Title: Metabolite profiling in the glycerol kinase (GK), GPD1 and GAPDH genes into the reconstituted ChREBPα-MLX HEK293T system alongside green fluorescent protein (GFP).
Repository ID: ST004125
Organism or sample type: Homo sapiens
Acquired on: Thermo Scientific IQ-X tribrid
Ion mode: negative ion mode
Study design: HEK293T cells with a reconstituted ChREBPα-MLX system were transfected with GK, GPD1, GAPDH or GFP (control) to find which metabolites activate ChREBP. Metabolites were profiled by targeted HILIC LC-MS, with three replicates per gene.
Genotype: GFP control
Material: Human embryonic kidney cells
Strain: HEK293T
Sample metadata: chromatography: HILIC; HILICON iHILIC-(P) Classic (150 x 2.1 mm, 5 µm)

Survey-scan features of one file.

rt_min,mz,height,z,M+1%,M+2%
15.00,674.267,2.9e4,2,90,-
15.00,662.774,2.7e4,-,-,-
15.00,946.663,2.6e4,-,-,-
15.00,122.973,2.3e4,-,-,-
15.00,694.088,2.0e4,-,-,-
15.00,661.784,1.9e4,-,-,-
15.00,780.231,1.6e4,2,92,-
15.00,588.299,1.6e4,-,-,-
15.00,228.914,1.4e4,-,-,-
15.02,734.734,2.0e5,1,21,-
15.02,840.698,2.0e5,1,11,8
15.02,681.752,1.3e5,1,20,-
15.02,648.766,1.3e5,1,24,-
15.02,701.748,1.2e5,-,-,-
15.02,595.784,9.9e4,1,25,-
15.02,754.731,9.4e4,-,-,-
15.02,575.788,8.9e4,-,-,-
15.02,787.716,8.0e4,-,-,-
15.02,668.762,8.0e4,1,27,39
15.02,409.357,6.3e4,2,81,-
15.02,461.837,6.2e4,-,-,-
15.02,356.374,6.0e4,-,-,-
15.02,807.713,4.4e4,-,-,-
15.02,774.726,4.3e4,-,-,-
15.02,538.837,3.7e4,-,-,-
15.02,521.822,3.4e4,-,-,-
15.02,81.991,3.0e4,-,-,-
15.02,162.954,2.9e4,-,-,-
15.02,880.691,2.8e4,-,-,-
15.02,534.815,2.6e4,-,-,-
15.02,604.809,2.4e4,-,-,-
15.02,868.681,2.4e4,-,-,-
15.02,893.681,2.2e4,-,-,-
15.02,629.271,2.2e4,-,-,-
15.02,100.989,1.9e4,-,-,-
15.02,165.973,1.6e4,-,-,-
15.05,342.883,1.5e5,1,15,-
15.05,856.672,1.3e5,1,19,20
15.05,636.757,1.2e5,1,31,-
15.05,689.739,1.0e5,1,30,-
15.05,603.771,9.7e4,-,-,-
15.05,709.735,9.1e4,1,41,-
15.05,656.753,9.0e4,1,32,-
15.05,415.858,8.6e4,-,-,-
15.05,742.721,8.4e4,1,29,-
15.05,469.824,6.5e4,-,-,-
15.05,481.829,6.2e4,-,-,-
15.05,762.717,6.0e4,-,-,-
15.05,498.845,5.3e4,-,-,-
15.05,770.704,5.0e4,1,39,-
15.05,795.703,5.0e4,-,-,-
15.05,417.343,4.6e4,-,-,-
15.05,815.699,3.6e4,-,-,-
15.05,500.824,3.3e4,-,-,-
15.05,465.834,2.6e4,-,-,-
15.05,384.358,2.2e4,-,-,-
15.05,505.827,2.2e4,-,-,-
15.05,678.749,1.7e4,-,-,-
15.05,496.826,1.5e4,-,-,-
15.05,637.259,1.4e4,-,-,-
15.07,750.708,1.6e5,1,19,12
15.07,309.893,1.4e5,-,-,-
15.07,697.726,9.6e4,-,-,-
15.07,293.899,9.5e4,-,-,-
15.07,477.811,9.3e4,1,27,-
15.07,392.881,9.2e4,-,-,-
15.07,872.646,9.2e4,-,-,-
15.07,705.713,8.6e4,-,-,-
15.07,611.758,8.5e4,-,-,-
15.07,583.775,7.9e4,1,28,-
15.07,591.762,7.4e4,-,-,-
15.07,664.740,7.3e4,-,-,-
15.07,717.722,7.0e4,-,-,-
15.07,684.736,6.7e4,-,-,-
15.07,359.870,6.1e4,-,-,-
15.07,758.695,5.2e4,-,-,-
15.07,725.709,5.2e4,-,-,-
15.07,778.692,4.4e4,-,-,-
15.07,790.700,3.4e4,-,-,-
15.07,364.361,3.4e4,-,-,-
15.07,686.735,3.4e4,-,-,-
15.07,554.811,3.1e4,-,-,-
15.07,550.789,2.3e4,-,-,-
15.07,542.802,2.0e4,-,-,-
15.10,284.898,2.0e5,-,-,-
15.10,660.718,2.0e5,1,22,21
15.10,269.901,1.8e5,-,-,-
15.10,286.916,1.7e5,-,-,-
15.10,391.841,1.5e5,1,21,-
15.10,766.682,1.2e5,-,-,-
15.10,326.909,1.2e5,-,-,-
15.10,652.731,1.0e5,1,35,-
15.10,485.798,9.2e4,1,33,-
15.10,619.744,8.1e4,-,-,-
15.10,599.749,7.3e4,1,47,-
15.10,253.906,6.9e4,-,-,-
15.10,713.700,6.2e4,-,-,-
15.10,672.727,5.6e4,-,-,-
15.10,700.710,5.2e4,-,-,-
15.10,888.620,5.1e4,-,-,-
15.10,497.803,4.8e4,-,-,-
15.10,733.696,4.7e4,-,-,-
15.10,514.818,4.7e4,-,-,-
15.10,680.714,4.5e4,-,-,-
15.10,425.330,3.1e4,-,-,-
15.10,433.317,2.9e4,-,-,-
15.10,702.709,2.9e4,-,-,-
15.10,537.796,2.9e4,-,-,-
15.10,481.808,2.8e4,-,-,-
15.10,768.681,2.5e4,-,-,-
15.10,806.674,2.4e4,-,-,-
15.10,142.996,2.2e4,-,-,-
15.10,272.900,2.1e4,-,-,-
15.10,415.837,1.9e4,-,-,-
15.10,372.348,1.8e4,-,-,-
15.10,243.921,1.7e4,-,-,-
15.10,521.800,1.6e4,-,-,-
15.10,399.863,1.5e4,-,-,-
15.12,594.746,2.0e5,-,-,-
15.12,220.944,1.4e5,-,-,-
15.12,379.834,1.4e5,1,30,-
15.12,676.691,1.4e5,1,30,32
15.12,782.655,9.0e4,-,-,-
15.12,203.929,8.6e4,-,-,-
15.12,493.785,8.2e4,1,39,-
15.12,288.896,7.5e4,-,-,-
15.12,668.705,6.6e4,-,-,-
15.12,615.723,6.4e4,-,-,-
15.12,431.831,6.4e4,-,-,-
15.12,607.736,6.1e4,-,-,-
15.12,399.830,5.9e4,-,-,-
15.12,627.731,5.7e4,-,-,-
15.12,635.718,4.9e4,-,-,-
15.12,596.745,4.9e4,-,-,-
15.12,448.847,4.8e4,-,-,-
15.12,530.792,4.5e4,-,-,-
15.12,716.684,4.4e4,-,-,-
15.12,516.797,4.0e4,-,-,-
15.12,300.872,3.8e4,-,-,-
15.12,904.593,3.3e4,-,-,-
15.12,822.648,2.8e4,-,-,-
15.12,718.683,2.8e4,-,-,-
15.12,570.784,2.7e4,-,-,-
15.12,722.687,2.7e4,-,-,-
15.12,125.981,2.4e4,-,-,-
15.12,204.924,2.0e4,-,-,-
15.15,440.802,1.9e5,1,37,8
15.15,610.720,1.5e5,-,-,-
15.15,692.665,1.1e5,-,-,-
15.15,325.867,1.0e5,-,-,-
15.15,156.952,9.0e4,-,-,-
15.15,200.942,8.2e4,-,-,-
15.15,798.629,7.7e4,-,-,-
15.15,572.726,7.0e4,-,-,-
15.15,387.821,6.8e4,1,38,-
15.15,501.772,5.6e4,1,47,-
15.15,814.604,5.3e4,-,-,-
15.15,309.872,5.1e4,-,-,-
15.15,532.771,5.0e4,-,-,-
15.15,684.679,5.0e4,-,-,-
15.15,187.934,5.0e4,-,-,-
15.15,447.805,4.9e4,-,-,-
15.15,163.937,4.9e4,-,-,-
15.15,623.710,4.8e4,-,-,-
15.15,612.718,4.7e4,-,-,-
15.15,375.844,4.6e4,-,-,-
15.15,509.758,4.6e4,-,-,-
15.15,464.821,3.9e4,-,-,-
15.15,643.706,3.8e4,-,-,-
15.15,180.932,3.7e4,-,-,-
15.15,513.777,3.5e4,-,-,-
15.15,732.658,3.4e4,-,-,-
15.15,546.767,2.8e4,-,-,-
15.15,734.657,2.7e4,-,-,-
15.15,553.769,2.3e4,-,-,-
15.15,497.782,2.0e4,-,-,-
15.15,569.743,2.0e4,-,-,-
15.15,431.811,1.9e4,-,-,-
15.15,198.963,1.6e4,-,-,-
15.15,206.929,1.4e4,-,-,-
15.17,586.701,2.1e5,1,7,35
15.17,285.875,1.4e5,-,-,-
15.17,304.869,1.2e5,-,-,-
15.17,180.952,1.2e5,-,-,-
15.17,140.940,1.2e5,-,-,-
15.17,302.890,1.1e5,-,-,-
15.17,626.694,1.0e5,-,-,-
15.17,456.776,9.4e4,1,48,-
15.17,407.814,8.0e4,-,-,-
15.17,708.639,8.0e4,-,-,-
15.17,358.857,6.2e4,-,-,-
15.17,548.745,5.2e4,-,-,-
15.17,269.880,5.1e4,-,-,-
15.17,830.577,4.5e4,-,-,-
15.17,219.903,4.3e4,-,-,-
15.17,628.692,4.0e4,-,-,-
15.17,710.638,3.8e4,-,-,-
15.17,395.807,3.7e4,-,-,-
15.17,694.664,3.6e4,-,-,-
15.17,391.818,3.2e4,-,-,-
15.17,748.632,3.2e4,-,-,-
15.17,700.652,3.1e4,-,-,-
15.17,529.751,2.7e4,-,-,-
15.17,517.745,2.7e4,-,-,-
15.17,287.873,2.4e4,-,-,-
15.17,426.807,2.3e4,-,-,-
15.17,513.756,1.9e4,-,-,-
15.17,306.867,1.7e4,-,-,-
15.17,288.875,1.7e4,-,-,-
15.17,404.826,1.7e4,-,-,-
15.17,447.784,1.6e4,-,-,-
15.17,550.744,1.5e4,-,-,-
15.17,409.812,1.4e4,-,-,-
15.17,166.936,1.4e4,-,-,-
15.20,520.730,2.2e5,1,6,38
15.20,642.668,7.9e4,-,-,-
15.20,194.908,7.2e4,-,-,-
15.20,341.841,6.9e4,-,-,-
15.20,236.918,6.8e4,-,-,-
15.20,564.719,6.1e4,-,-,-
15.20,724.614,6.1e4,-,-,-
15.20,423.787,5.4e4,-,-,-
15.20,158.970,5.0e4,-,-,-
15.20,463.779,3.7e4,-,-,-
15.20,726.612,3.3e4,-,-,-
15.20,644.666,3.2e4,-,-,-
15.20,325.846,3.1e4,-,-,-
15.20,480.794,3.1e4,-,-,-
15.20,141.955,2.8e4,-,-,-
15.20,686.657,2.7e4,-,-,-
15.20,562.741,2.5e4,-,-,-
15.20,545.725,2.4e4,-,-,-
15.20,566.718,2.4e4,-,-,-
15.20,282.887,2.3e4,-,-,-
15.20,484.734,2.2e4,-,-,-
15.20,848.550,2.1e4,-,-,-
15.20,716.627,2.1e4,-,-,-
15.20,764.606,2.1e4,-,-,-
15.20,139.945,1.8e4,-,-,-
15.20,346.822,1.7e4,-,-,-
15.20,203.908,1.6e4,-,-,-
15.20,524.726,1.6e4,-,-,-
15.20,316.846,1.5e4,-,-,-
15.20,224.883,1.5e4,-,-,-
15.20,468.760,1.5e4,-,-,-
15.20,602.733,1.5e4,-,-,-
15.22,602.675,1.7e5,-,-,-
15.22,536.704,1.5e5,-,-,-
15.22,301.849,9.7e4,-,-,-
15.22,318.864,7.3e4,-,-,-
15.22,604.674,7.2e4,-,-,-
15.22,580.693,6.7e4,-,-,-
15.22,538.702,6.1e4,-,-,-
15.22,658.642,4.7e4,-,-,-
15.22,357.815,4.5e4,-,-,-
15.22,442.781,4.4e4,-,-,-
15.22,285.854,4.1e4,-,-,-
15.22,740.587,4.0e4,-,-,-
15.22,374.830,3.8e4,-,-,-
15.22,420.799,3.6e4,-,-,-
15.22,846.551,3.4e4,-,-,-
15.22,702.631,3.4e4,-,-,-
15.22,582.692,3.3e4,-,-,-
15.22,472.750,3.1e4,-,-,-
15.22,479.753,2.9e4,-,-,-
15.22,862.525,2.9e4,-,-,-
15.22,496.768,2.7e4,-,-,-
15.22,220.897,2.7e4,-,-,-
15.22,742.586,2.5e4,-,-,-
15.22,660.640,2.2e4,-,-,-
15.22,138.945,2.2e4,-,-,-
15.22,407.792,2.1e4,-,-,-
15.22,460.754,2.1e4,-,-,-
15.22,362.796,2.1e4,-,-,-
15.22,578.714,2.0e4,-,-,-
15.22,172.926,2.0e4,-,-,-
15.22,303.847,1.9e4,-,-,-
15.22,341.820,1.9e4,-,-,-
15.22,704.630,1.9e4,-,-,-
15.22,280.850,1.9e4,-,-,-
15.22,864.524,1.9e4,-,-,-
15.22,138.947,1.8e4,-,-,-
15.22,402.788,1.8e4,-,-,-
15.22,216.916,1.7e4,-,-,-
15.22,824.570,1.7e4,-,-,-
15.22,842.542,1.6e4,-,-,-
15.22,425.785,1.4e4,-,-,-
15.22,304.848,1.4e4,-,-,-
15.22,540.700,1.3e4,-,-,-
15.25,618.649,1.1e5,-,-,-
15.25,498.710,1.0e5,-,-,-
15.25,552.678,7.1e4,-,-,-
15.25,596.667,5.9e4,-,-,-
15.25,458.755,5.9e4,-,-,-
15.25,620.648,5.7e4,-,-,-
15.25,260.905,4.4e4,-,-,-
15.25,317.823,3.9e4,-,-,-
15.25,554.676,3.3e4,-,-,-
15.25,298.861,3.2e4,-,-,-
15.25,439.761,3.2e4,-,-,-
15.25,718.606,2.7e4,-,-,-
15.25,674.616,2.5e4,-,-,-
15.25,756.561,2.2e4,-,-,-
15.25,500.708,2.0e4,-,-,-
15.25,418.762,1.9e4,-,-,-
15.25,758.560,1.9e4,-,-,-
15.25,676.614,1.7e4,-,-,-
15.25,236.847,1.7e4,-,-,-
15.25,236.850,1.6e4,-,-,-
15.25,160.957,1.6e4,-,-,-
15.25,495.727,1.5e4,-,-,-
15.25,512.742,1.5e4,-,-,-
15.25,390.804,1.4e4,-,-,-
15.25,720.604,1.4e4,-,-,-
15.25,561.699,1.4e4,-,-,-
15.25,840.544,1.3e4,-,-,-
15.27,430.739,1.1e5,-,-,-
15.27,512.685,8.8e4,-,-,-
15.27,196.926,7.0e4,-,-,-
15.27,634.623,6.3e4,-,-,-
15.27,432.737,4.8e4,-,-,-
15.27,436.773,4.7e4,-,-,-
15.27,514.683,4.6e4,-,-,-
15.27,474.729,4.1e4,-,-,-
15.27,636.622,3.6e4,-,-,-
15.27,240.857,3.3e4,-,-,-
15.27,334.838,3.2e4,-,-,-
15.27,598.666,3.0e4,-,-,-
15.27,252.892,2.1e4,-,-,-
15.27,568.651,2.1e4,-,-,-
15.27,476.727,2.0e4,-,-,-
15.27,301.828,1.9e4,-,-,-
15.27,116.957,1.9e4,-,-,-
15.27,438.772,1.8e4,-,-,-
15.27,296.824,1.8e4,-,-,-
15.27,373.789,1.6e4,-,-,-
15.27,650.597,1.6e4,-,-,-
15.27,378.770,1.5e4,-,-,-
15.27,614.640,1.4e4,-,-,-
15.27,734.580,1.3e4,-,-,-
15.30,74.968,4.7e4,-,-,-
15.30,139.975,3.0e4,-,-,-
15.30,612.641,2.6e4,-,-,-
15.30,179.910,2.3e4,-,-,-
15.30,198.909,1.7e4,-,-,-
15.30,236.872,1.7e4,-,-,-
15.30,160.957,1.4e4,-,-,-
15.32,116.962,5.6e4,-,-,-
15.32,116.964,4.3e4,-,-,-
15.32,160.955,2.0e4,-,-,-
15.32,130.975,1.6e4,-,-,-
15.35,95.986,2.1e5,-,-,-
15.35,114.980,6.2e4,-,-,-
15.35,97.965,3.2e4,-,-,-
15.35,90.936,2.4e4,-,-,-
15.35,100.965,1.9e4,-,-,-
15.35,97.984,1.6e4,-,-,-
15.35,134.925,1.5e4,-,-,-
15.38,96.977,2.5e4,-,-,-
15.43,134.047,1.3e5,-,-,-
15.43,101.024,5.2e4,-,-,-
15.46,126.031,4.2e4,1,5,-
15.49,82.030,3.5e4,-,-,-
15.51,112.985,9.3e4,-,-,-
15.51,93.034,2.7e4,-,-,-
15.57,118.957,8.2e4,-,-,-
15.57,96.977,3.1e4,-,-,-
15.57,125.024,2.1e4,-,-,-
15.57,115.003,1.3e4,-,-,-
15.62,162.960,2.2e5,-,-,-
15.62,228.932,1.4e5,-,-,-
15.62,244.905,1.4e5,-,-,-
15.62,188.939,1.0e5,-,-,-
15.62,310.877,7.6e4,-,-,-
15.62,350.870,5.4e4,-,-,-
15.62,432.815,3.2e4,-,-,-
15.62,366.843,3.2e4,-,-,-
15.62,96.988,2.0e4,-,-,-
15.62,140.978,1.6e4,-,-,-
15.62,448.789,1.6e4,-,-,-
15.65,101.024,6.1e4,-,-,-
15.73,126.031,4.6e4,-,-,-
15.73,123.902,1.8e4,-,-,-
15.73,84.009,1.7e4,-,-,-
15.76,134.047,1.4e5,-,-,-
15.76,91.030,2.6e4,-,-,-
15.76,85.004,1.9e4,-,-,-
15.84,98.967,5.5e4,-,-,-
15.84,96.977,3.5e4,-,-,-
15.87,134.047,1.4e5,-,-,-
15.87,130.087,8.3e4,1,8,-
15.87,224.165,4.4e4,-,-,-
15.87,145.098,2.8e4,-,-,-
15.92,94.993,2.2e5,-,-,-
15.92,102.019,4.2e4,-,-,-
15.95,116.072,7.2e4,-,-,-
15.98,115.003,1.7e4,-,-,-
16.00,188.939,1.9e4,-,-,-
16.00,228.931,1.3e4,-,-,-
16.03,74.025,1.4e5,1,3,-
